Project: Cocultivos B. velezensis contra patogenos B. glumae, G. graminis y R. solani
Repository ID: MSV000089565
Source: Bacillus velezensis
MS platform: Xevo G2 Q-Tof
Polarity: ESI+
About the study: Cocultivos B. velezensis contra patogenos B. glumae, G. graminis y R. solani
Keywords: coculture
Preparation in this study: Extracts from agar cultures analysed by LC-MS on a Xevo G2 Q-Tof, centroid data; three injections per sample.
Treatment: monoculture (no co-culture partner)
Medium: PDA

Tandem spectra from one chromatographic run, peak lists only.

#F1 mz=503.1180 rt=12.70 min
{"x": [73.0487,147.0697,148.0715,149.0495,173.1221,174.1329,214.0431,221.0865,248.9931,265.0245,266.0244,281.0579,282.0576,283.0576,326.9727,327.9699,328.9802,485.2867], "i": [145,488,111,201,36,114,61,147,155,440,96,1000,192,74,284,75,44,97]}

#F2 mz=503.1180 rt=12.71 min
{"x": [73.0501,147.0703,149.0491,174.1294,221.0921,248.9923,265.0241,266.0277,267.0156,281.0560,282.0549,283.0567,299.0640,326.9722,327.9732,328.9735,485.2921,487.2805], "i": [70,424,216,158,95,162,309,126,90,1000,261,114,79,317,88,55,79,49]}

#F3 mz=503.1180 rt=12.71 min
{"x": [73.0510,147.0691,148.0715,149.0500,174.1317,214.0438,221.0903,248.9932,250.9746,265.0261,266.0304,281.0576,282.0584,283.0511,299.0685,326.9691,327.9737,328.9650], "i": [186,627,81,306,147,56,116,223,78,396,54,1000,173,147,55,327,95,55]}

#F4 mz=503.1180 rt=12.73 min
{"x": [73.0502,147.0699,148.0685,149.0502,150.0497,174.1331,215.0447,221.0910,248.9983,265.0249,266.0283,281.0573,281.1003,282.0569,283.0569,326.9752,327.9704,485.2890], "i": [72,401,97,253,59,151,50,115,169,248,96,1000,52,274,94,307,122,72]}

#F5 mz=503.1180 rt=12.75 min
{"x": [73.0507,130.9966,147.0692,148.0709,149.0504,150.0493,174.1322,221.0914,248.9944,265.0254,266.0258,267.0167,281.0595,282.0583,283.0522,326.9717,327.9677,328.9771], "i": [139,47,574,107,353,47,204,90,205,446,72,45,1000,230,110,355,56,59]}

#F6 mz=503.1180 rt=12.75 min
{"x": [73.0514,132.0878,147.0693,148.0689,149.0480,150.0490,174.1352,221.0907,248.9908,265.0253,266.0259,267.0250,281.0571,282.0605,283.0514,326.9730,327.9673,485.2831], "i": [86,47,433,58,236,46,149,107,120,427,63,43,1000,211,65,297,72,58]}

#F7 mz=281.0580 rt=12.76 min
{"x": [117.0631,130.0693,131.0779,132.0822,143.0778,144.0844,152.1010,157.0921,158.1007,159.1072,166.1177,171.1091,172.1167,173.1243,174.1314,184.1187,200.1474,214.1670], "i": [208,538,353,209,311,406,236,267,1000,185,306,223,314,148,311,247,263,281]}

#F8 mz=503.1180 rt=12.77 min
{"x": [73.0497,147.0693,149.0515,150.0499,174.1326,207.0389,221.0847,248.9938,265.0231,266.0256,280.0967,281.0572,282.0585,283.0569,326.9698,327.9723,485.2941,487.2973], "i": [109,302,198,39,140,39,67,172,284,66,46,1000,183,68,275,55,103,42]}

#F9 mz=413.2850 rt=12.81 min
{"x": [88.0263,116.0565,134.0122,158.0940,171.0101,174.1346,188.1414,189.0216,190.0280,191.0229,300.1134,301.1481,302.1506,303.1533,326.9679,361.1461], "i": [42,84,45,44,227,30,42,1000,61,41,41,793,95,36,119,38]}

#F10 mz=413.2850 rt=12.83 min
{"x": [73.0473,88.0250,116.0503,116.0620,143.9560,171.0095,174.1314,185.1359,189.0196,190.0232,230.2507,250.9727,268.0095,301.1480,302.1539,326.9713,327.9711,387.2900], "i": [57,92,73,52,56,293,48,51,1000,111,165,49,49,744,129,160,54,51]}

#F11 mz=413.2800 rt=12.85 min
{"x": [157.0870,158.0920,171.0075,172.1176,174.1316,189.0202,190.0218,210.0635,242.0693,267.0038,301.1470,302.1598,326.9681,327.9729,328.9753,358.2440,385.2653,393.2889], "i": [55,45,242,113,66,1000,68,61,54,44,972,122,285,87,55,42,40,51]}

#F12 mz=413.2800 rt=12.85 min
{"x": [73.0495,88.0251,100.0738,116.0593,171.0082,172.1218,174.1317,189.0197,230.2526,251.9732,267.0074,268.0027,301.1472,302.1475,303.1398,326.9714,327.9626,413.2740], "i": [232,112,105,250,272,129,235,1000,72,112,106,65,678,66,93,563,132,497]}

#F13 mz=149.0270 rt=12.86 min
{"x": [64.9287,64.9355,65.0466,77.0445,93.0584,93.0742,94.0669,105.0638,106.9611,107.0797,108.0825,112.0200,123.1014,124.0155,126.0485,134.0648], "i": [1000,189,196,169,149,163,190,149,318,440,210,149,176,190,156,169]}

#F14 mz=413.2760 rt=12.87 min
{"x": [144.0878,171.0112,174.1281,189.0191,202.2253,214.1678,236.1208,251.9735,272.1895,282.2723,301.1461,302.1455,308.1490,326.9714,327.9678,328.9598,400.1738,413.2711], "i": [105,86,282,538,75,85,64,59,55,81,483,89,67,697,72,70,91,1000]}

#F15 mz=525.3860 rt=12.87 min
{"x": [323.2256,381.2675,382.2714,525.3846], "i": [53,369,71,1000]}

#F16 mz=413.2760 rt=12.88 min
{"x": [71.0841,73.0492,88.0249,116.0559,171.0197,174.1312,189.0204,190.0214,198.1290,211.0189,230.2594,301.1425,301.1617,326.9720,327.9694,328.9707,337.2000,413.2747], "i": [193,329,476,287,184,680,703,125,123,181,187,528,152,1000,310,133,123,320]}

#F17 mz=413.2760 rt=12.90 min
{"x": [73.0508,116.0557,174.1344,184.1206,189.0172,199.1409,215.1651,230.1110,242.0597,267.0128,301.1520,326.9720,327.9607,327.9917,328.9759,361.2235,365.2605,413.2726], "i": [548,611,292,297,334,328,299,252,245,187,160,1000,191,171,259,155,155,303]}

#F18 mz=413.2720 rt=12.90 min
{"x": [116.0518,119.0931,158.1019,159.1161,172.1230,174.1287,178.1134,184.1145,189.0191,199.1408,200.1508,214.1636,215.1254,215.1696,326.9723,327.9645,333.2430,413.2760], "i": [385,133,207,136,304,311,196,170,854,451,167,385,115,260,1000,195,156,447]}

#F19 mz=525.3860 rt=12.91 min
{"x": [323.2268,381.2679,382.2711,525.3849], "i": [53,370,69,1000]}

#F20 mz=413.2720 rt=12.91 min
{"x": [73.0487,91.0601,116.0567,132.0808,158.1032,174.1340,184.1186,189.0211,199.1397,200.1467,212.1030,214.1605,215.1694,246.1768,301.1388,326.9769,327.9777,357.2900], "i": [177,80,110,100,213,173,81,121,168,254,116,116,171,86,140,1000,255,81]}

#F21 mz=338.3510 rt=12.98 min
{"x": [105.0733,107.0893,109.1039,111.0830,114.0956,121.1046,123.1206,125.0998,128.1091,135.1203,139.1149,149.1361,163.1517,254.2865,296.3359,297.3364,321.3235,338.3467], "i": [130,316,150,222,115,856,125,260,142,1000,210,452,224,90,454,98,91,142]}

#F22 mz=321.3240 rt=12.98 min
{"x": [67.0569,69.0727,77.0409,79.0577,81.0732,83.0887,91.0577,93.0735,95.0892,97.1050,107.0891,109.1044,111.0824,121.1053,135.1212,248.9943,265.0252,281.0596], "i": [274,311,194,338,667,428,225,541,1000,308,329,428,161,161,183,225,178,169]}

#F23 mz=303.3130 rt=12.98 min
{"x": [67.0589,77.0414,79.0574,80.0557,81.0729,88.0778,91.0571,93.0728,94.0767,95.0888,105.0747,107.0889,109.1030,121.1053,135.1185,149.1363,204.0732,248.9922], "i": [114,328,391,52,356,51,689,1000,95,541,81,455,195,373,154,45,44,80]}

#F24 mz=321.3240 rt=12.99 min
{"x": [67.0568,69.0729,77.0413,79.0573,81.0731,83.0893,91.0570,93.0732,95.0890,96.0917,97.0681,97.1043,107.0885,109.1046,121.1048,135.1210,149.1366,248.9947], "i": [274,346,180,386,838,468,206,483,1000,80,73,407,240,308,270,122,78,177]}

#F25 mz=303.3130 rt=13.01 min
{"x": [67.0583,77.0407,79.0575,81.0732,83.0896,91.0564,93.0731,94.0764,95.0886,105.0718,107.0883,108.0921,109.1059,119.0922,121.1054,123.1209,135.1203,149.1362], "i": [47,219,606,337,55,429,1000,104,410,82,519,63,119,42,344,44,203,94]}

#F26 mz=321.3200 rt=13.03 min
{"x": [67.0569,69.0729,77.0417,79.0573,81.0729,83.0889,91.0577,93.0729,95.0884,97.0676,97.1038,107.0882,109.1043,111.1195,121.1041,123.1195,135.1191,265.0247], "i": [198,379,138,371,754,437,206,520,1000,66,408,255,311,97,188,99,140,88]}

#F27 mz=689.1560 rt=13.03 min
{"x": [88.0246,116.0561,117.0587,167.9981,293.1378,293.1997,295.1469,311.2122,321.1320,323.1441,327.1273,339.1432,341.1560,355.1206,373.1326,375.1327,408.9101,446.2272], "i": [330,1000,40,122,97,69,58,37,33,47,53,98,142,34,198,63,31,62]}

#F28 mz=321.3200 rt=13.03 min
{"x": [67.0569,69.0729,77.0418,79.0574,81.0732,82.0755,83.0888,91.0574,93.0730,95.0886,96.0928,97.1034,107.0881,109.1045,121.1050,123.1206,135.1205,248.9945], "i": [343,273,176,512,940,79,461,204,575,1000,118,316,241,315,216,81,148,116]}

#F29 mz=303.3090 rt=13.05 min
{"x": [67.0571,77.0432,79.0578,81.0733,88.0760,91.0585,93.0727,95.0879,105.0728,107.0886,108.0947,109.1056,119.0910,121.1045,135.1202,149.1378,205.0200,248.9931], "i": [107,269,604,475,94,373,1000,421,88,438,56,91,55,299,219,58,56,61]}

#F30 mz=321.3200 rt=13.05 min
{"x": [67.0575,69.0736,77.0418,79.0573,81.0725,83.0895,91.0569,93.0736,95.0891,97.0669,97.1048,107.0892,109.1040,121.1041,135.1204,207.0382,248.9940,265.0283], "i": [249,379,159,342,713,512,240,488,1000,145,370,300,422,131,161,112,236,249]}
